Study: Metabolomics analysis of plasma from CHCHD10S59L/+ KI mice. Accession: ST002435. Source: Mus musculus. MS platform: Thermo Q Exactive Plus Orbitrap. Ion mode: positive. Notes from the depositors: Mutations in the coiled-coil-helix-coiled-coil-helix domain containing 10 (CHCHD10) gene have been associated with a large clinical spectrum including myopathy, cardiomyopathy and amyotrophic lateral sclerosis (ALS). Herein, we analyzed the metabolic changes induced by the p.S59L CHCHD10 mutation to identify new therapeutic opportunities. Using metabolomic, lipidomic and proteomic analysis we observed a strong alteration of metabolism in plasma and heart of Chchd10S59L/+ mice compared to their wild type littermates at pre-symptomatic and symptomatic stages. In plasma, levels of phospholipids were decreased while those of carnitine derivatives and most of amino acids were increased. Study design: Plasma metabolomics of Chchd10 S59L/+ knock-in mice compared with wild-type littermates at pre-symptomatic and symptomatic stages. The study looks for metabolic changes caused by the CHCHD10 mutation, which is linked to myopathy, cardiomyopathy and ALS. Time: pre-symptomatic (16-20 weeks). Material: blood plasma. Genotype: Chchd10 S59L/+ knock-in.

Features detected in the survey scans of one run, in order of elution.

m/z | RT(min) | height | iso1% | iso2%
60.045 | 15.27 | 4.2e5 | - | -
330.132 | 15.27 | 5.0e5 | - | -
106.087 | 15.28 | 1.5e6 | - | -
83.061 | 15.28 | 9.8e5 | - | -
103.124 | 15.28 | 4.7e5 | - | -
88.040 | 15.29 | 4.7e5 | - | -
177.025 | 15.29 | 4.2e5 | - | -
507.126 | 15.30 | 1.4e6 | - | -
304.162 | 15.30 | 6.9e5 | 13 | -
261.040 | 15.30 | 5.3e5 | - | -
391.115 | 15.30 | 4.0e5 | - | -
103.059 | 15.30 | 9.0e5 | - | -
215.034 | 15.30 | 4.6e5 | - | -
233.045 | 15.31 | 6.1e5 | - | -
178.085 | 15.31 | 1.3e6 | - | -
347.245 | 15.31 | 4.1e5 | 50 | -
522.091 | 15.32 | 4.0e5 | - | -
256.061 | 15.33 | 6.3e5 | - | -
683.207 | 15.33 | 5.7e5 | 26 | -
799.219 | 15.33 | 5.4e5 | - | -
104.108 | 15.33 | 9.1e5 | - | -
72.082 | 15.33 | 8.8e5 | - | -
276.005 | 15.33 | 3.8e5 | - | -
61.041 | 15.34 | 6.9e5 | - | -
74.097 | 15.35 | 7.0e5 | - | -
122.097 | 15.35 | 1.8e6 | - | -
132.066 | 15.38 | 1.6e6 | - | -
61.041 | 15.39 | 6.9e5 | - | -
129.066 | 15.39 | 3.9e5 | - | -
83.061 | 15.40 | 1.2e6 | - | -
74.097 | 15.41 | 7.1e5 | 8 | -
60.045 | 15.42 | 4.9e5 | - | -
98.097 | 15.43 | 3.7e5 | 12 | -
84.082 | 15.44 | 5.4e5 | - | -
144.102 | 15.44 | 4.6e5 | - | -
195.123 | 15.44 | 3.8e5 | - | -
72.082 | 15.45 | 6.3e5 | - | -
60.045 | 15.45 | 4.1e5 | - | -
530.764 | 15.49 | 4.9e5 | 66 | -
132.066 | 15.49 | 1.3e6 | - | -
421.770 | 15.49 | 4.2e5 | 59 | -
86.061 | 15.50 | 6.3e5 | - | -
60.045 | 15.51 | 5.5e5 | - | -
70.066 | 15.51 | 3.7e5 | - | -
72.082 | 15.56 | 5.7e5 | - | -
112.076 | 15.56 | 4.8e5 | - | -
132.066 | 15.57 | 1.0e6 | - | -
74.061 | 15.57 | 5.7e5 | - | -
72.082 | 15.58 | 6.6e5 | - | -
225.124 | 15.60 | 1.2e6 | - | -
112.076 | 15.61 | 4.9e5 | - | -
496.341 | 15.61 | 7.0e5 | - | -
61.041 | 15.61 | 6.2e5 | - | -
132.066 | 15.63 | 9.6e5 | - | -
112.076 | 15.66 | 5.0e5 | - | -
333.230 | 15.68 | 7.4e5 | - | -
61.041 | 15.68 | 6.2e5 | - | -
74.097 | 15.69 | 7.4e5 | - | -
396.264 | 15.69 | 6.7e5 | 51 | -
72.082 | 15.70 | 1.3e6 | 6 | -
256.095 | 15.70 | 1.3e6 | - | -
74.061 | 15.71 | 5.0e5 | - | -
125.987 | 15.71 | 6.1e5 | - | -
132.066 | 15.72 | 9.0e5 | - | -
302.726 | 15.74 | 7.4e5 | 44 | -
114.092 | 15.74 | 5.5e5 | - | -
132.066 | 15.75 | 8.2e5 | - | -
119.090 | 15.76 | 4.5e5 | - | -
61.041 | 15.79 | 6.2e5 | - | -
74.061 | 15.80 | 5.9e5 | - | -
60.045 | 15.80 | 5.7e5 | - | -
276.156 | 15.82 | 5.0e5 | - | -
408.256 | 15.82 | 4.3e5 | - | -
112.076 | 15.83 | 5.3e5 | - | -
407.754 | 15.84 | 8.0e5 | 12 | -
326.222 | 15.84 | 5.8e5 | 40 | -
61.041 | 15.86 | 6.0e5 | - | -
132.066 | 15.90 | 8.1e5 | - | -
114.092 | 15.90 | 5.2e5 | - | -
114.092 | 15.92 | 5.2e5 | - | -
119.090 | 15.92 | 4.3e5 | 15 | -
132.066 | 15.93 | 8.2e5 | - | -
258.111 | 15.93 | 3.8e5 | - | -
61.041 | 15.95 | 6.4e5 | - | -
132.066 | 15.96 | 7.8e5 | - | -
74.061 | 15.96 | 5.0e5 | - | -
102.056 | 15.98 | 9.1e5 | - | -
61.041 | 15.99 | 6.4e5 | - | -
86.061 | 16.00 | 6.1e5 | - | -
302.726 | 16.00 | 5.2e5 | 9 | -
83.061 | 16.00 | 1.1e6 | - | -
61.041 | 16.01 | 6.3e5 | - | -
114.092 | 16.03 | 5.4e5 | - | -
72.082 | 16.03 | 4.6e5 | - | -
102.056 | 16.04 | 8.1e5 | - | -
132.066 | 16.04 | 7.9e5 | - | -
74.061 | 16.05 | 5.3e5 | - | -
114.092 | 16.05 | 4.8e5 | - | -
72.082 | 16.07 | 4.7e5 | - | -
263.088 | 16.07 | 5.6e5 | - | -
